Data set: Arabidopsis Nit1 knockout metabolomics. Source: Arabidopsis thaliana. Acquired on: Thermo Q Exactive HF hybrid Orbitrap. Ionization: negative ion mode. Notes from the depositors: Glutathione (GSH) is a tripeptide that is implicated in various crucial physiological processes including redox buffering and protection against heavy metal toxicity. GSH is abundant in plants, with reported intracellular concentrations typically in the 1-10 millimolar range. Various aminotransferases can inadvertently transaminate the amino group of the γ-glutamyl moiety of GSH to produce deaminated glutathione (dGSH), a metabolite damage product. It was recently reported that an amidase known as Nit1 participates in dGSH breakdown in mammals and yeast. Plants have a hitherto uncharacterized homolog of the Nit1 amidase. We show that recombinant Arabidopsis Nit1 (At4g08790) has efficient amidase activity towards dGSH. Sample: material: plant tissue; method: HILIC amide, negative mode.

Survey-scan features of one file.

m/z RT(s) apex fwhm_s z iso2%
164.9372 204 6.9e5 3 - -
61.5791 206 7.8e5 10 - -
62.3988 206 7.5e5 13 - -
197.9059 207 9.7e5 4 - -
213.9162 207 2.9e6 4 - -
239.9035 207 1.8e6 18 - -
116.9273 207 7.9e5 4 - -
182.0451 207 7.2e5 4 - -
162.9129 207 3.9e5 9 - -
211.0245 207 3.8e5 4 - -
276.8679 207 3.0e5 6 - -
62.5874 209 2.4e6 11 - -
193.9101 209 6.8e5 5 - -
242.8993 209 6.2e5 6 - -
199.9013 209 6.0e5 5 - -
62.3874 209 3.5e5 6 - -
61.5901 209 3.3e5 4 - -
62.5878 210 2.0e6 12 - -
388.0890 210 3.4e5 6 - -
451.0710 210 1.0e6 5 - -
61.3955 211 2.1e6 3 - -
450.1991 212 8.0e5 4 - -
115.0025 213 3.9e5 4 - -
197.9059 213 1.1e6 2 - -
188.9034 213 4.1e5 4 - -
242.8995 213 3.0e5 3 - -
303.8869 215 2.0e6 11 - -
61.5902 215 3.9e5 7 - -
247.9475 215 3.8e6 74 - -
197.9058 215 1.1e6 2 - -
124.9829 216 3.4e6 33 - -
62.5874 216 2.2e6 2 - -
164.9372 216 7.4e5 2 - -
238.0720 216 3.8e6 1 - -
451.0709 216 3.1e6 1 - -
265.8958 216 2.8e6 1 - -
164.9854 216 2.4e6 1 - -
127.0025 216 1.9e6 1 - -
289.0203 216 1.8e6 1 - -
149.9857 216 1.7e6 1 - -
291.0896 216 1.5e6 1 - -
295.0859 216 1.5e6 1 - -
269.9068 216 1.4e6 4 - -
175.0240 216 8.9e5 2 - -
196.0244 216 8.1e5 2 - -
162.9130 216 7.2e5 2 - -
115.9195 216 6.8e5 13 - -
281.0701 217 4.5e6 2 - -
122.9746 217 4.5e6 2 - -
245.8947 217 3.5e6 26 - -
815.5000 217 1.8e6 1 - -
741.4725 217 1.6e6 2 1 -
200.0195 217 1.1e6 3 - -
743.4870 217 7.4e5 2 - -
101.0232 217 6.8e5 5 - -
91.0024 217 1.4e6 2 - -
100.9324 217 1.4e6 2 - -
745.5033 217 4.0e5 2 - -
182.9258 217 3.5e5 3 - -
464.1779 217 3.0e5 6 - -
115.0025 217 1.6e6 3 - -
263.0159 217 1.4e6 10 - -
134.8936 217 8.6e5 11 - -
450.1996 217 5.1e5 9 1 -
214.8796 218 2.5e6 9 - -
216.8765 218 7.5e5 7 - -
222.8296 218 7.0e5 4 - -
224.8267 218 6.0e5 5 - -
248.9219 218 4.4e5 11 - -
144.9224 218 4.4e5 40 - -
168.8863 218 3.7e5 6 - -
136.8906 218 2.9e5 10 - -
385.0895 218 1.0e6 7 1 -
218.1031 218 3.6e5 10 - -
115.0025 220 1.2e6 7 - -
221.0452 220 1.5e6 7 - -
152.0344 220 5.7e5 17 - -
322.0934 221 1.6e6 7 - -
100.9324 221 1.5e6 4 - -
132.8668 221 8.5e5 3 - -
636.1342 221 2.8e5 6 1 -
91.0024 221 1.7e6 8 - -
128.0090 221 4.2e5 2 - -
197.8074 223 3.0e6 31 1 45
195.8103 223 2.4e6 31 1 -
146.9650 223 1.2e6 5 - -
417.0873 223 1.1e6 10 1 -
203.9968 223 7.9e5 7 - -
201.8016 223 2.8e5 31 - -
191.0343 224 1.4e6 7 1 -
280.0464 224 1.4e6 6 - -
385.1143 224 1.2e6 15 1 -
192.0331 224 1.2e6 8 - -
389.0649 224 1.2e6 5 1 26
132.8667 224 9.8e5 3 - -
433.2086 224 7.0e5 8 1 -
220.0476 224 5.4e5 8 - -
161.0810 224 4.4e5 37 - -
208.0248 224 4.0e5 7 - -
596.1632 224 3.0e5 10 1 -
573.1401 224 2.7e5 5 1 -
122.9746 225 1.8e6 3 - -
221.0399 225 3.1e5 7 - -
319.9962 225 2.7e5 6 - -
89.0232 225 4.3e6 6 - -
99.0075 225 8.0e5 11 - -
71.0125 225 4.3e5 15 - -
115.0025 226 9.0e5 8 - -
146.9649 226 9.3e5 9 - -
122.9746 227 1.6e6 3 - -
461.0765 227 6.1e5 5 1 -
108.9754 227 5.2e5 2 - -
91.0024 228 1.6e6 4 - -
493.1030 228 2.6e5 7 - -
128.0091 229 1.3e6 11 1 -
89.0232 230 4.5e6 11 - -
344.0989 230 7.4e5 10 1 -
299.0080 230 6.5e5 6 - -
405.1405 230 3.1e5 9 - -
100.9324 230 1.5e6 3 - -
99.0075 230 7.6e5 2 - -
252.9248 230 4.2e5 5 - -
207.9319 231 5.1e5 9 - -
191.9578 231 5.0e5 9 - -
236.9508 231 4.5e5 5 - -
209.0663 231 3.9e5 37 - -
100.0028 231 2.3e6 8 - -
431.1925 231 2.2e6 10 - -
493.1754 231 1.8e6 6 1 3
129.0182 231 1.5e6 23 - -
115.9195 231 4.0e5 3 - -
163.0603 232 3.0e5 41 - -
115.0025 232 9.0e5 2 - -
134.8936 232 5.7e5 21 - -
122.0236 233 6.6e5 3 - -
91.0024 233 1.8e6 7 1 -
100.9324 233 1.5e6 4 - -
309.1193 233 9.1e5 9 - -
432.1960 233 5.2e5 9 - -
115.9196 233 3.7e5 24 - -
132.8667 234 9.6e5 2 - -
122.0236 234 6.8e5 4 1 -
115.0026 235 8.3e5 10 - -
146.9649 235 1.0e6 2 - -
91.0025 236 1.8e6 3 - -
421.1639 237 7.3e5 10 1 26
450.1622 237 4.6e5 18 - -
61.9854 237 3.4e5 15 - -
113.0233 237 3.0e5 27 - -
116.9961 237 7.5e5 6 - -
394.0993 237 6.4e5 13 - -
235.9185 238 2.9e5 7 - -
71.0125 238 5.2e5 9 - -
464.1777 238 4.7e5 10 1 -
149.0446 238 3.8e5 10 - -
61.9779 238 3.6e5 10 - -
127.0025 238 3.0e5 9 - -
119.0224 239 1.3e6 4 1 -
309.0466 239 5.9e5 7 - -
201.9964 239 3.6e5 8 - -
99.0075 240 4.0e6 5 1 -
72.9918 240 3.7e6 21 - -
231.9315 240 6.0e5 38 - -
273.0020 240 4.7e5 6 - -
257.0280 240 3.9e5 6 - -
217.9705 240 3.6e5 7 - -
205.0172 240 3.5e5 31 - -
100.0028 240 2.2e6 10 - -
377.1092 240 1.3e6 16 1 -
146.9649 240 1.2e6 4 - -
277.8610 240 8.7e5 7 - -
279.8580 240 7.6e5 7 - -
240.0360 240 6.1e5 7 - -
213.0168 240 5.7e5 8 - -
216.9441 240 5.3e5 7 - -
173.0447 240 3.8e5 23 - -
367.0802 240 3.7e5 6 - -
243.0640 240 3.4e5 8 - -
153.8676 240 3.1e5 13 - -
388.0889 240 3.0e5 5 - -
101.0232 240 4.6e5 17 - -
118.0217 241 4.5e6 3 - -
146.9650 242 1.2e6 12 - -
189.0762 242 7.4e5 6 1 -
167.0454 242 4.1e5 7 - -
171.0291 243 3.3e5 7 - -
181.0710 244 1.8e6 6 1 -
100.9324 244 1.4e6 14 - -
226.1082 244 8.3e5 18 - -
145.0496 244 2.7e5 9 - -
135.0652 244 2.7e5 7 - -
91.0024 245 1.8e6 5 - -
257.8193 245 3.1e5 12 - -
255.8222 246 2.9e5 29 - -
347.0986 247 3.7e6 7 1 3
147.0653 247 3.1e6 24 1 -
322.0934 247 1.9e6 6 1 3
129.0182 247 1.2e6 7 - -
115.0025 247 1.0e6 5 - -
364.0889 247 1.0e6 14 - -
